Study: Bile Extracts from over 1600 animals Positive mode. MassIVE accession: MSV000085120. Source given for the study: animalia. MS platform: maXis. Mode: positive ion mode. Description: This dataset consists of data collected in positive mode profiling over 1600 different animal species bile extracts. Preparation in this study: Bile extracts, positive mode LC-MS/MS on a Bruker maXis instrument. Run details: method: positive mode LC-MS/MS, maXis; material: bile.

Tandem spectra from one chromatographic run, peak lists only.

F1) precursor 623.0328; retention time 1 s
125.9935:5 245.9360:4 269.9355:5 274.9307:5 287.9458:5 289.9431:8 290.9273:4 291.9363:5 309.9508:4 329.9563:4 331.9532:14 333.9488:4 351.9580:8 352.9489:4 353.9546:5 373.9643:6 393.9704:24 395.9647:6 413.9774:16 415.9727:18 416.9537:4 455.9890:25 457.9836:7 475.9908:27 477.9894:43 478.9852:6 540.0065:100 541.0087:13 558.0197:39 559.0299:4 623.0326:93

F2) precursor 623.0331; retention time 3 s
168.0028:3 245.9317:4 269.9353:4 274.9290:4 287.9477:5 289.9430:7 291.9382:4 309.9532:5 311.9439:4 329.9559:6 331.9536:11 333.9494:5 349.9604:5 351.9627:10 353.9550:6 354.9427:4 371.9648:5 373.9660:4 393.9717:21 395.9679:5 413.9744:15 415.9680:14 416.9555:4 455.9855:20 457.9823:6 475.9935:25 477.9879:43 478.9888:5 540.0046:100 541.0103:14 558.0194:33 559.0176:4 623.0319:91

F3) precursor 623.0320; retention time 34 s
269.9394:4 287.9477:4 289.9420:9 291.9390:5 329.9554:4 331.9557:14 333.9490:4 351.9593:7 352.9497:4 353.9576:7 373.9619:6 391.9669:4 393.9708:26 395.9670:4 413.9766:15 414.9582:4 415.9737:12 416.9589:5 455.9856:22 457.9851:6 475.9921:24 477.9881:40 478.9873:5 540.0053:99 541.0096:15 558.0150:35 559.0090:4 623.0341:100

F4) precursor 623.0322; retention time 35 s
125.9915:4 248.9789:3 269.9404:4 274.9276:4 287.9498:5 289.9445:7 290.9252:6 291.9361:5 309.9514:4 311.9481:5 329.9598:4 331.9495:14 333.9490:4 351.9579:8 352.9432:4 353.9571:5 354.9436:4 371.9593:3 373.9598:6 393.9688:26 395.9640:5 413.9774:15 415.9696:14 416.9591:3 455.9877:19 457.9806:6 475.9910:26 477.9880:45 478.9913:5 540.0048:100 541.0121:13 558.0153:33 559.0173:5 623.0324:94

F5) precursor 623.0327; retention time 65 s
125.9920:4 245.9357:3 247.9327:4 269.9359:4 274.9302:4 287.9480:4 289.9414:7 290.9283:3 291.9378:4 292.9201:3 309.9481:5 311.9448:3 329.9579:5 331.9541:13 333.9486:4 349.9629:4 351.9604:9 352.9471:4 353.9555:7 373.9651:5 393.9704:26 395.9631:4 411.9838:3 413.9760:18 415.9711:18 455.9869:23 457.9871:6 475.9952:24 477.9906:38 478.9791:5 540.0054:100 541.0074:13 558.0142:35 559.0238:6 623.0319:85

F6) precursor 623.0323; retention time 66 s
204.9705:4 247.9279:3 269.9360:4 274.9297:4 287.9457:7 289.9426:9 290.9287:4 291.9369:5 311.9483:3 329.9627:5 331.9537:15 333.9488:4 349.9669:3 351.9579:8 352.9440:3 353.9532:5 371.9674:4 373.9656:5 391.9776:4 393.9695:23 395.9670:5 411.9779:3 413.9781:18 415.9712:15 416.9574:4 455.9878:20 457.9859:6 475.9959:23 477.9889:36 478.9891:6 540.0066:100 541.0098:12 558.0181:35 559.0199:4 623.0307:87

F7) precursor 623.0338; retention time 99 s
125.9900:4 204.9760:4 245.9348:5 267.9421:3 269.9386:4 274.9332:4 287.9490:6 289.9449:8 290.9267:4 291.9393:6 309.9555:3 311.9485:4 329.9570:4 331.9544:15 333.9483:5 349.9666:4 351.9572:9 353.9504:4 354.9355:4 373.9648:5 391.9725:4 393.9697:26 395.9726:5 413.9772:17 415.9692:15 455.9863:25 457.9836:6 475.9924:26 476.9966:3 477.9886:43 478.9860:5 540.0064:100 541.0081:12 558.0160:36 559.0190:5 623.0319:93

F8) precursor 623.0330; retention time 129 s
125.9913:4 204.9765:4 245.9381:4 269.9383:5 287.9451:4 289.9445:9 290.9294:5 291.9372:4 311.9510:4 329.9599:5 331.9530:14 333.9461:6 349.9627:4 351.9601:12 353.9485:4 354.9411:4 371.9716:4 373.9516:4 393.9691:26 395.9631:3 413.9772:14 415.9706:16 455.9853:23 457.9827:8 475.9902:26 477.9879:42 478.9803:5 540.0062:100 541.0101:16 558.0164:37 559.0196:4 623.0299:91

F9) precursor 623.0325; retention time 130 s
125.9924:6 269.9386:5 274.9332:4 287.9464:7 289.9426:9 290.9238:6 291.9370:4 311.9458:4 329.9591:5 331.9545:14 333.9513:5 349.9671:5 351.9550:8 352.9440:5 353.9424:4 353.9643:5 354.9420:4 371.9643:3 373.9625:6 391.9707:4 393.9706:28 395.9697:4 413.9764:20 415.9720:16 416.9803:4 455.9886:24 457.9835:8 475.9937:21 477.9879:43 478.9848:7 540.0070:100 541.0088:14 558.0164:35 559.0237:6 602.0317:4 623.0320:94

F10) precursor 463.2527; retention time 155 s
108.0529:7 112.0907:6 120.0972:7 127.0361:5 130.1051:5 136.0754:48 137.0822:4 139.0512:5 173.0677:5 174.0670:5 187.1057:100 188.1029:9 201.1140:6 203.0204:5 208.0181:5 231.1077:6 249.1576:27 290.0992:5 301.0689:6 301.1547:5 347.2281:6 382.0918:5 402.2013:5 458.2506:4

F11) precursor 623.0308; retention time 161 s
125.9923:5 245.9363:3 269.9363:4 287.9489:4 289.9421:6 290.9257:5 291.9344:5 309.9530:3 311.9483:3 329.9578:4 331.9540:13 351.9601:8 352.9416:4 353.9518:5 373.9624:4 393.9680:23 395.9641:4 411.9791:4 413.9759:15 415.9688:13 455.9863:20 457.9847:7 475.9920:26 477.0014:3 477.9906:39 478.9848:6 540.0045:100 541.0107:11 558.0150:31 559.0130:5 623.0324:83

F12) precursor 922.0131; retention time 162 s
191.9688:2 226.0195:2 259.1430:2 301.0154:7 301.0694:57 301.1281:2 302.0763:9 303.0720:2 562.1359:2 575.0519:2 622.0037:2 658.8068:2 677.9935:4 772.0135:2 789.9764:4 922.0133:100

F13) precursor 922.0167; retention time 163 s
282.9889:1 301.0700:16 302.0770:4 303.0663:4 404.1676:2 608.2645:2 644.0077:2 677.9897:4 720.5101:2 789.8904:1 790.0114:2 840.8199:1 922.0125:100

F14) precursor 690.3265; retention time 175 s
129.1045:11 132.0924:7 147.1109:12 157.0966:19 159.0672:7 159.0818:9 183.1081:8 185.0830:9 187.0567:9 187.0803:11 189.0900:16 217.0803:49 228.1357:8 243.1362:7 247.0881:8 247.1231:7 256.0821:10 270.1822:9 274.0999:100 275.0953:8 297.1116:8 318.1573:9 327.1703:7 343.1380:8 343.1727:7 345.1306:9 345.1768:28 346.1775:9 348.1134:7 373.1693:14 416.1368:7 426.1986:8 442.1748:6 444.2169:17 559.2751:6 622.0319:14

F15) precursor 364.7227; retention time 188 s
103.0555:5 114.0130:6 120.0825:100 121.0860:9 129.1005:8 132.1205:6 149.0178:6 152.0197:5 157.1031:9 162.0968:11 166.0869:7 168.0772:7 173.1316:12 185.1048:33 189.0848:6 194.1288:7 195.1149:16 201.1337:5 207.0621:6 207.1112:72 208.1195:13 210.1244:10 211.1147:6 212.1399:9 215.1427:21 216.1422:14 233.1667:12 237.1368:12 238.1220:9 254.1608:37 255.1676:6 272.1668:10 279.1571:8 339.2088:6 340.1197:7 363.0511:5

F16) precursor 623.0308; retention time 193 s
125.9911:4 245.9384:4 247.9332:4 248.9799:5 269.9319:5 287.9499:4 289.9432:8 290.9310:5 291.9401:4 311.9471:3 329.9585:6 331.9537:12 333.9492:6 349.9615:3 351.9574:10 352.9430:4 353.9552:6 373.9613:5 391.9730:4 393.9717:26 395.9654:5 411.9799:3 413.9756:17 415.9712:17 455.9872:21 457.9816:9 475.9927:24 477.9894:36 478.9837:5 494.0025:3 540.0071:100 541.0129:15 558.0172:34 559.0208:4 602.0204:3 623.0330:83

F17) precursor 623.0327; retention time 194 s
125.9918:3 245.9388:4 269.9378:5 287.9466:5 289.9414:7 290.9253:4 291.9372:5 292.9231:5 311.9459:6 329.9577:5 331.9531:14 333.9503:3 351.9594:9 352.9405:5 353.9565:5 373.9628:4 391.9770:4 393.9706:21 395.9663:6 411.9815:4 413.9780:16 414.9708:4 415.9725:15 416.9570:4 455.9881:19 457.9866:7 475.9215:4 475.9913:26 477.9904:41 478.9808:7 540.0053:100 541.0113:11 558.0181:34 559.0131:5 623.0329:88

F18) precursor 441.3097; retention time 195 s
100.0664:6 120.0787:27 122.0882:6 132.0509:6 169.1358:6 175.0900:8 183.1520:9 185.1642:22 197.1297:9 205.1430:8 213.1602:7 215.1345:19 216.1213:6 229.1533:100 230.1598:15 245.1285:6 258.1185:8 283.1171:11 289.0986:9 328.0905:5 367.1888:5

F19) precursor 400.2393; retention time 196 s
99.0948:6 120.0818:100 121.0830:15 129.1010:19 133.9722:7 136.0906:9 143.1168:43 144.1270:7 157.0979:19 163.0863:6 167.0830:8 171.1099:18 172.1130:8 173.1291:20 175.1031:7 175.1199:15 183.1223:7 185.0946:39 185.1669:9 186.0915:10 199.0735:25 201.1247:23 207.1056:7 212.1315:11 228.1371:6 229.1545:9 231.1805:6 245.1237:12 255.1421:27 272.1360:7 272.1708:24 277.1047:7 298.1746:8 299.1602:11 313.2030:7 383.1702:6

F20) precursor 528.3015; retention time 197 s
120.0727:5 124.0840:6 129.1053:8 130.0878:5 136.0723:7 141.1002:11 142.0771:5 146.0588:5 147.0773:7 157.0862:6 169.1011:9 171.0768:6 182.0885:5 184.0743:5 185.1703:9 187.1101:10 201.1219:52 202.1391:7 215.1313:5 227.8430:5 229.1523:100 230.1529:24 243.1259:5 248.1244:8 270.1463:5 286.1432:5 300.1452:5 300.1861:7 307.2080:5 316.8565:5 414.2013:7 448.1813:5 506.2289:5 519.1902:6

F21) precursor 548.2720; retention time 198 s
129.0945:20 136.0784:16 169.0899:7 172.0611:14 181.0637:12 199.0702:10 202.0792:7 209.1292:8 215.1134:6 217.0800:65 226.1539:77 227.1607:13 229.1541:9 234.1443:6 237.1203:28 245.0429:9 245.0779:59 263.1382:100 264.1393:26 265.1139:24 266.1179:6 270.1432:6 282.1060:6 300.1090:6 307.2151:6 310.1021:8 325.2224:8 328.1092:22 346.1216:23 391.2336:11 488.2231:6 488.2858:32 489.2022:7 489.2791:8 491.1762:11 493.9745:7

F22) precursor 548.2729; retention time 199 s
110.0776:10 126.0210:9 129.1019:39 136.0787:23 141.1042:8 166.0901:7 181.0571:24 195.0813:9 199.0711:11 200.0473:11 211.1375:7 213.0837:12 215.1393:8 217.0832:62 218.0833:13 226.1525:82 227.1476:17 237.1264:25 238.1332:10 245.0755:70 263.1391:100 264.1446:23 265.1117:12 300.1158:8 311.0998:7 325.2263:23 326.2302:7 328.1137:15 346.1279:25 347.1269:9 365.1183:9 374.2053:7 376.1671:8 391.2263:14 463.1948:8 488.2786:42

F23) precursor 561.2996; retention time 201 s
115.0403:3 120.0552:4 120.0818:12 121.0860:3 127.0804:3 141.0562:5 152.0324:6 158.0850:5 165.1144:3 167.0647:2 168.0824:3 169.0605:13 173.1359:5 175.1296:3 183.1467:3 185.1603:3 186.0884:57 187.0950:5 210.0706:3 215.1346:3 217.1349:10 219.1063:2 229.1550:100 230.1596:15 233.0797:3 245.1321:4 260.1419:3 270.1697:3 288.1307:11 313.1420:4 316.1342:5 330.1699:3 341.0981:3 376.2185:6 504.2404:3 516.2428:3

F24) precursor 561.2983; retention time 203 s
109.0385:3 110.0732:4 117.0808:3 120.0294:3 120.0518:3 120.0821:20 120.1090:4 138.1065:3 141.0480:5 141.0668:11 152.0312:6 158.0857:4 169.0574:13 175.0894:4 183.1467:5 186.0526:6 186.0875:54 187.0988:7 201.1173:3 215.1430:7 217.1256:5 218.1168:4 228.0454:3 229.1542:100 230.1257:4 230.1543:11 235.1177:4 245.0929:3 249.1801:4 255.1404:4 256.0400:4 309.1132:4 376.2426:4 387.1773:4 407.1029:3 487.2231:4

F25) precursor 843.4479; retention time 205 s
155.0658:7 155.0853:11 169.1252:5 199.1810:7 207.0608:5 212.1344:5 215.1306:13 229.1215:8 231.0518:7 233.1493:6 256.1269:19 257.1330:8 274.1326:6 290.1415:8 323.2029:5 344.1440:31 345.1461:9 369.1133:6 369.2111:25 370.2205:7 383.1916:6 387.2175:100 388.1541:7 388.2302:20 411.2266:7 429.2299:17 430.2290:9 441.1570:6 441.1970:5 454.3090:5 457.2207:10 458.2335:6 484.2339:5 500.2967:8 713.3796:6 843.4581:11

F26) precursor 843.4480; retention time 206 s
155.0818:6 159.0793:4 185.0569:4 201.1175:5 215.1378:10 225.1067:4 228.1340:7 229.1165:4 233.1425:10 238.1023:8 241.0776:6 256.1288:26 257.1402:7 274.1422:8 290.1686:6 316.1525:6 344.1415:37 345.1582:6 369.1472:7 369.2084:28 370.1523:5 370.2209:5 387.1192:7 387.2190:100 388.2198:20 411.2220:9 412.1803:4 429.2135:7 429.2415:8 430.2340:5 457.2309:4 500.3070:8 526.2825:7 554.2697:8 825.4318:4 843.4363:17

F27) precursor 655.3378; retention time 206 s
129.1007:11 136.0779:4 142.1259:5 187.0822:3 187.1441:100 188.1467:15 197.1305:3 215.1415:27 217.0779:6 217.1421:3 226.1548:39 227.1602:5 229.1176:4 245.0447:6 245.0718:6 263.1375:49 264.1430:11 265.1182:3 312.1450:5 325.2246:9 328.1184:10 330.1612:9 331.1739:5 346.1237:9 358.1458:4 376.1591:7 391.2301:5 459.2058:4 481.1801:5 488.2175:6 488.2873:39 489.2561:5 577.2499:4 587.3179:4 587.3546:9 622.0328:3

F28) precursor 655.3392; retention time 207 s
129.0695:3 129.1022:10 136.0692:3 147.1105:4 185.0931:3 187.1445:100 188.1474:16 197.1166:3 201.1167:3 215.1000:5 215.1407:28 217.0809:5 226.0906:3 226.1550:39 227.1588:5 229.1103:3 229.1544:3 245.0742:10 263.1391:62 264.1408:10 265.1211:5 325.2267:4 328.1064:6 330.1677:11 333.1247:3 346.1201:10 347.1035:3 391.2349:3 431.2206:3 459.2076:5 488.2877:19 489.2774:8 491.1754:5 542.2413:3 543.2516:3 587.3395:5

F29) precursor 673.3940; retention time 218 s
120.0770:18 129.0965:5 140.0728:8 155.0710:5 157.1004:15 167.0854:7 182.0805:5 185.0970:8 186.1050:5 187.1034:7 188.0874:6 201.1248:9 229.0983:9 229.1554:100 230.1519:9 233.1648:13 240.1024:6 243.1272:6 244.1743:5 257.1294:5 261.1180:6 261.1594:16 295.2003:5 316.1522:10 316.1812:11 317.1854:8 323.1754:8 326.0860:5 413.2381:16 414.2473:9 417.2325:7 468.8019:5 538.1956:6 552.1750:5 656.6476:6

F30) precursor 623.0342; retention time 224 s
125.9928:4 204.9741:3 269.9368:4 287.9490:6 289.9416:9 290.9285:5 291.9381:5 292.9253:3 329.9564:4 331.9514:12 333.9507:5 351.9611:9 353.9554:6 354.9431:4 373.9661:4 391.9726:3 393.9708:23 395.9653:5 413.9772:16 415.9701:13 416.9675:3 455.9860:19 457.9812:8 475.9959:27 477.9868:37 478.9781:7 493.9968:4 540.0061:100 541.0074:14 558.0171:33 559.0219:4 623.0331:85

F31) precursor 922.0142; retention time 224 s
237.0887:2 264.1508:1 290.1004:2 293.1083:2 313.2362:2 326.2278:1 326.2623:2 328.1156:2 334.1337:3 335.1290:3 352.0627:2 357.2274:2 475.2767:2 625.8569:2 677.9485:2 789.9607:2 790.0188:2 794.2242:1 922.0161:100

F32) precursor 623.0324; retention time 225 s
125.9919:5 204.9731:5 245.9378:3 269.9348:4 287.9455:6 289.9414:7 290.9246:4 291.9420:6 292.9254:3 311.9390:3 329.9507:4 331.9518:13 333.9498:3 351.9604:9 352.9470:3 353.9547:6 354.9392:4 373.9629:6 391.9727:4 393.9704:25 395.9652:5 413.9710:14 415.9733:14 416.9651:3 455.9890:23 457.9844:6 475.9906:22 477.9875:44 478.9877:5 493.9975:3 540.0070:100 541.0100:12 558.0190:35 559.0268:4 623.0314:88

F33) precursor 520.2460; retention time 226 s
110.0674:8 111.0696:5 120.0790:7 121.0868:6 132.1056:4 136.0785:25 157.0841:4 162.1043:4 166.0596:9 170.0534:4 174.0924:6 191.1112:4 192.1026:19 193.0941:8 197.1195:5 207.1185:4 209.0674:5 235.1179:41 236.1265:5 237.1228:100 238.0852:9 238.1234:16 239.1280:5 245.1273:6 257.1344:9 265.1194:6 283.1265:4 285.0963:4 285.1335:10 311.1438:5 338.2005:9 382.1316:4 382.1862:14 400.1637:5 419.1800:4 497.2111:9

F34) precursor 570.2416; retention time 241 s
120.0746:5 129.1024:8 136.0907:3 148.0047:4 148.0229:4 184.0731:5 199.9913:4 229.1505:4 259.9441:4 286.1213:3 290.1367:4 335.2375:4 411.2769:4 423.1656:3 424.2632:4 429.2657:4 486.1546:4 488.1817:4 504.0988:4 522.1899:4 534.2107:6 551.2026:6 552.2307:37 553.1685:5 553.2399:8 554.2123:4 554.2587:6 560.2278:4 567.2172:4 568.3170:6 570.2382:100

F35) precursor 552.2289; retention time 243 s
147.9766:4 148.0059:23 183.0630:2 187.1136:2 198.1283:2 218.1279:2 223.1431:2 253.1362:2 270.0623:2 277.0733:2 296.1305:3 325.1431:2 335.2190:2 377.2016:2 393.1772:2 394.1776:2 411.2506:12 412.2545:3 429.2693:4 474.2766:2 478.2491:3 491.1000:2 500.2406:9 501.2693:2 516.2094:2 518.2550:5 534.2236:5 535.1846:3 535.2316:5 536.2613:9 537.2779:3 550.1317:3 550.1981:2 552.2322:100

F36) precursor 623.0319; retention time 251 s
125.9914:4 269.9364:5 287.9497:5 289.9424:6 290.9268:4 331.9512:11 351.9608:8 353.9492:4 373.9666:5 391.9727:4 393.9674:20 395.9638:4 413.9781:14 415.9732:15 455.9874:18 457.9847:7 475.9942:21 477.9896:39 478.9884:5 540.0063:100 541.0078:14 558.0159:33 623.0315:92

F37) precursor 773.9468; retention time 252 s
126.0215:1 227.1416:1 319.2389:3 337.2514:16 338.2546:4 462.2655:100 463.2693:30 464.2672:9 465.2679:2 480.2754:42 481.2793:13 482.2756:4 498.2865:29 499.2904:8 500.2878:3 516.2972:11 517.2996:3 518.3016:1

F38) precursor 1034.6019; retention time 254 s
319.2408:2 337.2511:12 338.2549:4 462.2657:100 463.2693:32 464.2671:9 465.2682:2 480.2762:48 481.2792:16 482.2776:5 498.2865:33 499.2900:11 500.2875:3 516.2966:13 517.2997:4 518.2977:1 1031.5928:7 1032.5973:5

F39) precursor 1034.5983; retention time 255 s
126.0213:1 319.2408:2 337.2511:12 338.2546:3 462.2657:100 463.2688:32 464.2674:9 465.2679:2 480.2761:50 481.2793:16 482.2780:5 483.2776:1 498.2864:34 499.2901:11 500.2902:3 516.2978:13 517.3008:4 518.3015:2 1013.5847:1 1031.5931:7 1032.5990:5

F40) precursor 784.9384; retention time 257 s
126.0241:2 148.0031:2 319.2436:3 320.2407:2 337.2507:15 338.1971:1 338.2559:4 352.1633:1 395.2564:4 396.2594:2 413.2623:7 414.2704:3 462.2661:96 463.2700:30 464.2641:9 465.2663:2 480.2748:34 481.2768:8 482.2746:3 484.2518:4 485.2556:2 498.2869:16 499.2851:6 500.2887:3 502.2555:11 503.2656:4 516.2970:8 517.2995:3 520.1623:2 520.2690:21 521.2693:5 522.2792:2 538.2796:100 539.2798:30 540.2811:9 541.2780:2
